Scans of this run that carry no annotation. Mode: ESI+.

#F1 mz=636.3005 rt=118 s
DOMINANT	242.051, 295.111, 452.137
INTERMEDIATE	55.048, 57.062, 72.037, 72.073, 91.044, 98.083, 120.047, 152.012, 174.078, 174.935, 198.029, 202.065, 223.060, 243.052, 244.054, 256.044, 341.105, 396.155
MINOR	199.035

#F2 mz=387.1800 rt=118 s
DOMINANT	77.030, 79.046, 105.059
INTERMEDIATE	103.043
MINOR	78.034, 91.044, 93.058, 106.062

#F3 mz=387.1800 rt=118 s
DOMINANT	77.029, 79.045, 105.058
INTERMEDIATE	103.042
MINOR	51.017, 53.032, 57.025, 69.025, 80.048, 88.036, 91.045, 104.045, 106.065, 122.036

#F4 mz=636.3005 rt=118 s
DOMINANT	72.071, 202.063, 223.052, 242.052, 295.107, 341.112, 452.124
INTERMEDIATE	86.049, 86.086, 106.012, 112.098, 119.039, 132.085, 140.046, 174.075, 198.065, 203.066, 277.042, 296.109, 348.053, 366.056, 452.166

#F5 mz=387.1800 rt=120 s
DOMINANT	77.051, 79.068, 105.088
INTERMEDIATE	103.072, 106.092
MINOR	51.031, 65.049, 78.055, 80.067, 91.069, 104.076

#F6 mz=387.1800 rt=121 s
DOMINANT	77.052, 79.067, 105.088
INTERMEDIATE	103.071
MINOR	51.031, 65.051, 78.055, 91.068, 106.090

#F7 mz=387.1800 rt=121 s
DOMINANT	77.052, 79.068, 105.088
INTERMEDIATE	91.069, 103.072
MINOR	51.033, 53.047, 65.049, 73.041, 78.055, 80.070, 104.077, 106.091, 119.065

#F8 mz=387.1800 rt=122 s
DOMINANT	77.052, 79.068, 105.088
INTERMEDIATE	103.071
MINOR	51.032, 66.057, 78.054, 80.070, 91.071, 106.091, 119.072

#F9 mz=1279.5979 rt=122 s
DOMINANT	1053.627, 1054.624, 1166.734, 1167.734, 1168.743
INTERMEDIATE	740.459, 752.479, 796.473, 797.470, 1055.608, 1055.635, 1169.729
MINOR	443.252, 506.350, 526.302, 789.036, 839.493, 867.473, 879.518, 881.495, 953.587, 982.561

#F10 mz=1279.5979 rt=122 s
DOMINANT	1053.608, 1054.607, 1166.715, 1167.722, 1168.714
INTERMEDIATE	658.372, 752.460, 796.459, 1055.602
MINOR	263.145, 393.239, 506.349, 639.353, 740.425, 753.470, 767.402, 797.469, 839.459, 840.481, 982.548, 1169.716, 1197.673

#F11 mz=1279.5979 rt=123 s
DOMINANT	1053.301, 1166.376, 1167.380
INTERMEDIATE	683.163, 796.233, 797.227, 1054.300, 1168.378
MINOR	506.199, 657.181, 740.208, 768.166, 840.231, 879.256, 953.332, 982.283, 1055.300, 1055.345, 1056.312, 1095.345, 1096.335, 1169.364

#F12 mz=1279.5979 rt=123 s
DOMINANT	1053.309, 1166.382, 1167.384
INTERMEDIATE	796.235, 797.237, 1054.311, 1095.370, 1168.389
MINOR	506.198, 507.216, 639.176, 695.136, 722.233, 740.222, 741.200, 752.238, 798.219, 879.265, 952.306, 1054.341, 1055.302, 1169.396

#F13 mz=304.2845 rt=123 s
DOMINANT	56.044, 57.063
INTERMEDIATE	60.035, 74.052, 88.065
MINOR	55.047, 58.069, 59.064, 71.078, 72.072, 77.027, 83.032

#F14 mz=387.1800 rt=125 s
DOMINANT	77.030, 79.045, 105.059
INTERMEDIATE	103.043, 106.062
MINOR	51.016, 65.031, 78.032, 80.048, 91.044, 104.046

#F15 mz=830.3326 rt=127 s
DOMINANT	336.152, 407.185
INTERMEDIATE	154.046, 223.104, 225.081, 279.131, 324.156, 337.150, 350.129, 350.168, 389.093, 390.103, 416.079, 487.150, 646.204, 647.215
MINOR	166.082, 279.093, 293.109, 408.192, 434.090, 533.168

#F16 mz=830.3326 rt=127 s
DOMINANT	154.046, 279.127, 336.152, 407.185, 646.203
INTERMEDIATE	211.138, 223.102, 253.117, 279.087, 280.125, 324.148, 337.154, 338.146, 350.166, 351.062, 390.103, 391.097, 408.190, 416.080, 434.085, 487.145, 533.151

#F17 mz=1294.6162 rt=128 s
DOMINANT	1068.433, 1181.524, 1182.525, 1294.612
INTERMEDIATE	407.177, 752.324, 796.318, 797.318, 997.402, 1067.428, 1069.441, 1180.507
MINOR	223.101, 265.089, 520.262, 683.237, 783.256, 854.349, 895.352, 951.429, 1067.466, 1183.528

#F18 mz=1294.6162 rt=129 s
DOMINANT	1068.441, 1181.523, 1182.521, 1294.618
INTERMEDIATE	797.321, 1069.441
MINOR	334.170, 407.187, 408.191, 521.278, 740.283, 782.268, 796.333, 798.326, 854.334, 951.425, 997.398, 1067.429, 1180.524, 1183.522, 1183.556, 1184.522

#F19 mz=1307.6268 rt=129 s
DOMINANT	796.322, 1081.458, 1194.542, 1195.535, 1196.537, 1307.618
INTERMEDIATE	797.322, 879.335, 993.407, 1082.454
MINOR	421.232, 443.157, 534.293, 657.258, 683.227, 740.298, 766.287, 867.362, 992.392, 1010.398, 1083.432, 1197.524

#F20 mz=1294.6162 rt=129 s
DOMINANT	1068.439, 1181.530, 1182.523, 1294.618
INTERMEDIATE	797.325, 1067.436, 1069.433, 1180.518, 1183.515
MINOR	178.101, 407.210, 408.190, 684.250, 741.288, 783.271, 796.340, 798.323, 854.385, 856.329, 997.409, 1110.482, 1183.573

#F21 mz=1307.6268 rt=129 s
DOMINANT	1081.453, 1082.460, 1194.536, 1195.535, 1307.623
INTERMEDIATE	534.300, 796.316, 796.349, 797.320, 1010.402, 1083.442, 1196.532, 1196.574
MINOR	421.201, 657.257, 766.295, 770.353, 839.340, 880.350, 979.407, 993.436, 1197.510

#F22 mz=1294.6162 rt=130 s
DOMINANT	1068.440, 1181.532, 1182.521, 1294.610
INTERMEDIATE	1069.439, 1183.518
MINOR	407.182, 520.266, 521.272, 683.220, 797.335, 853.314, 997.398, 998.414, 1050.413, 1067.412, 1067.448, 1067.503, 1070.450, 1110.482, 1180.503, 1180.562

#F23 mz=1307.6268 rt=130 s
DOMINANT	1081.449, 1194.538, 1195.538, 1196.528, 1307.619
INTERMEDIATE	796.315, 797.330, 980.431, 1010.416, 1082.451, 1083.452, 1197.536
MINOR	447.182, 534.286, 657.266, 669.258, 752.339, 951.427, 992.388, 1123.477, 1168.527, 1197.565

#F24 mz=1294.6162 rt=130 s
DOMINANT	1068.439, 1181.528, 1182.540, 1294.612
INTERMEDIATE	797.317, 1069.437
MINOR	350.167, 407.193, 408.188, 520.281, 577.432, 683.233, 771.352, 796.318, 798.349, 997.421, 1067.432, 1070.444, 1110.467, 1180.512, 1180.546, 1183.524

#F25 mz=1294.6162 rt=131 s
DOMINANT	1068.438, 1181.531, 1182.535, 1294.610
INTERMEDIATE	1067.428, 1069.442, 1183.534
MINOR	407.192, 520.280, 740.283, 796.349, 797.317, 854.333, 854.363, 879.380, 896.347, 926.359, 997.399, 1067.459, 1070.434, 1110.477, 1180.518

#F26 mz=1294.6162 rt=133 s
DOMINANT	1068.443, 1181.526, 1182.529, 1294.608
INTERMEDIATE	407.186, 657.253, 797.320, 997.399, 1067.432, 1069.439, 1183.526
MINOR	336.150, 433.162, 684.226, 753.335, 782.255, 796.333, 798.318, 897.347, 966.411, 1110.467, 1180.515

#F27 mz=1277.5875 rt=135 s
DOMINANT	796.325, 1051.410, 1164.498, 1165.505, 1166.509, 1277.573
INTERMEDIATE	504.239, 797.326, 1052.410, 1054.418
MINOR	443.164, 504.279, 657.240, 684.234, 724.327, 740.309, 766.270, 780.294, 879.314, 880.362, 1053.400, 1167.504

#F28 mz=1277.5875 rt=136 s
DOMINANT	1164.496, 1165.497, 1277.571
INTERMEDIATE	766.276, 796.321, 797.327, 1051.411, 1052.408, 1053.393, 1166.503, 1167.506
MINOR	504.236, 752.322, 753.358, 879.313, 879.358, 880.353, 950.411, 980.397, 1052.449, 1093.434, 1093.467

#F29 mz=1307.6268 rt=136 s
DOMINANT	1081.447, 1194.537, 1195.537, 1307.614
INTERMEDIATE	443.158, 766.263, 796.325, 1082.449, 1083.459, 1196.537
MINOR	421.202, 534.287, 657.246, 766.286, 767.258, 797.297, 798.349, 992.420, 1011.144, 1105.509, 1123.489, 1197.539

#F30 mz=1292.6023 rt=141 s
DOMINANT	1066.430, 1179.516, 1180.514, 1292.596
INTERMEDIATE	797.322, 995.398, 1067.424, 1181.502
MINOR	334.135, 518.251, 657.260, 684.243, 753.323, 766.264, 771.344, 796.314, 798.323, 852.338, 1065.438, 1068.420, 1108.456, 1181.530

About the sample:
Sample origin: Antarctic bacteria
MS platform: Agilent QTOF
Preparation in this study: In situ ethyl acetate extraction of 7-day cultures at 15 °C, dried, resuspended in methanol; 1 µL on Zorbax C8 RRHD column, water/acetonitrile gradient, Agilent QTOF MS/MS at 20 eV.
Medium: IMA
Title: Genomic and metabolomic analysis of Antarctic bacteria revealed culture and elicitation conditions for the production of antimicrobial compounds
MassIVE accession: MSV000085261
